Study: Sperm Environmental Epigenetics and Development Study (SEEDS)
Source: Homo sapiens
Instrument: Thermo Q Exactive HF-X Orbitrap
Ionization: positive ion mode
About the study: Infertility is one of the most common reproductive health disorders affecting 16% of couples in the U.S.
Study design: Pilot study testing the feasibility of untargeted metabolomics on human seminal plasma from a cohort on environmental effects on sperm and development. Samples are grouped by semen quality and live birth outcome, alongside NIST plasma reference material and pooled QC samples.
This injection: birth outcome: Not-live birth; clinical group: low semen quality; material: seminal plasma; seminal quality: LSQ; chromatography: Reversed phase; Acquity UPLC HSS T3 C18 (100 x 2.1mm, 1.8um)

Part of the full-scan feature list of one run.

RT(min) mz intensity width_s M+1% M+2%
4.76 557.7639 4.7e7 4 - -
4.76 557.5131 4.1e7 4 67 -
4.88 370.8563 4.4e8 4 57 -
4.88 555.7811 1.4e8 4 - -
4.88 495.4926 1.0e8 6 - -
4.95 246.1701 5.6e8 6 13 1
5.00 164.9846 3.0e7 19 - -
5.00 116.9860 3.0e7 20 - -
5.03 261.1445 9.2e7 6 - -
5.05 592.2891 2.3e8 6 - -
5.05 395.8631 2.0e8 6 - -
5.05 396.1974 4.8e7 6 - -
5.08 364.6881 7.0e7 4 33 -
5.08 471.9994 7.0e7 4 - -
5.08 471.7487 6.5e7 4 55 -
5.08 181.0721 2.9e7 6 - -
5.10 421.7094 1.1e8 6 - -
5.17 642.7290 2.6e7 9 - -
5.20 501.0046 3.1e7 4 - -
5.20 500.7538 3.0e7 4 67 -
5.23 523.2495 5.3e7 4 - -
5.25 261.1444 3.7e8 4 12 -
5.27 630.5443 2.7e7 4 - -
5.30 590.0312 5.5e8 5 - -
5.30 472.2261 1.8e8 5 - -
5.35 116.9860 2.9e7 39 - -
5.35 149.0123 2.6e7 6 - -
5.40 529.4743 3.5e7 6 - -
5.40 661.5912 3.1e7 6 - -
5.43 621.0777 6.2e8 6 - -
5.43 496.8637 5.9e8 6 - -
5.43 497.2635 5.2e8 5 - -
5.43 620.8274 5.0e8 8 - -
5.47 584.0686 1.9e8 4 - -
5.47 583.8181 1.6e8 4 80 -
5.47 149.0123 2.8e7 10 - -
5.50 420.2223 8.8e7 4 44 -
5.52 586.8215 9.3e7 4 - -
5.52 422.2014 2.8e7 6 38 -
5.55 384.6892 3.2e8 4 38 -
5.55 384.9398 2.6e8 4 - -
5.55 512.5835 2.5e8 4 79 -
5.55 522.0286 1.3e8 6 - -
5.55 521.7778 1.1e8 6 62 -
5.55 522.5299 3.6e7 6 - -
5.55 417.8241 3.2e7 6 - -
5.55 695.3681 3.1e7 6 99 -
5.57 295.1288 9.2e7 4 15 -
5.65 149.0123 2.9e7 9 - -
5.70 480.2434 1.8e9 4 - -
5.72 510.5204 3.7e8 4 - -
5.72 510.2697 3.6e8 4 58 -
5.72 569.5641 1.3e8 4 - -
5.72 415.7218 1.0e8 4 40 -
5.72 511.0216 9.6e7 4 - -
5.72 569.3134 9.5e7 4 81 -
5.72 570.0655 3.8e7 4 - -
5.74 502.6698 2.9e8 4 - -
5.74 502.4694 2.1e8 4 - -
5.74 502.8701 1.9e8 4 - -
5.74 517.4847 3.3e7 4 - -
5.74 646.6041 2.8e7 4 - -
5.77 628.0856 2.7e8 4 - -
5.77 627.8351 2.1e8 4 92 -
5.77 628.5866 9.8e7 4 - -
5.79 533.0405 3.6e7 5 - -
5.79 532.7899 3.0e7 6 - -
5.82 149.0123 3.0e7 6 - -
5.87 116.9860 2.9e7 11 - -
5.90 541.6058 5.4e7 4 81 -
5.92 510.5155 3.0e7 5 - -
6.05 164.9845 3.3e7 64 - -
6.05 149.0123 3.2e7 15 - -
6.09 511.4934 4.1e8 4 - -
6.09 341.6795 3.1e8 4 33 -
6.09 263.1389 2.0e8 27 14 1
6.14 583.3011 4.4e8 4 - -
6.14 583.0507 3.6e8 4 81 -
6.14 583.8021 1.4e8 4 - -
6.14 777.0648 8.4e7 4 129 -
6.14 587.0901 4.6e7 4 - -
6.14 302.1960 4.5e7 6 15 -
6.14 587.2907 3.8e7 4 - -
6.14 586.8895 3.0e7 4 - -
6.14 587.4911 2.7e7 6 - -
6.17 554.6797 4.4e8 6 - -
6.17 554.8800 3.5e8 6 - -
6.17 554.4795 2.9e8 6 11 -
6.17 462.4007 2.5e8 6 - -
6.17 693.0979 2.4e8 6 44 -
6.17 555.0804 1.9e8 6 - -
6.17 462.2338 1.6e8 6 119 -
6.17 692.8473 1.6e8 6 120 -
6.17 462.7347 1.0e8 6 - -
6.17 555.2809 8.8e7 6 - -
6.27 689.8402 3.9e7 4 - -
6.27 297.1809 3.3e7 6 32 -
6.31 254.1625 4.1e7 4 - -
6.34 583.5472 3.0e7 5 - -
6.34 652.8529 2.9e7 5 - -
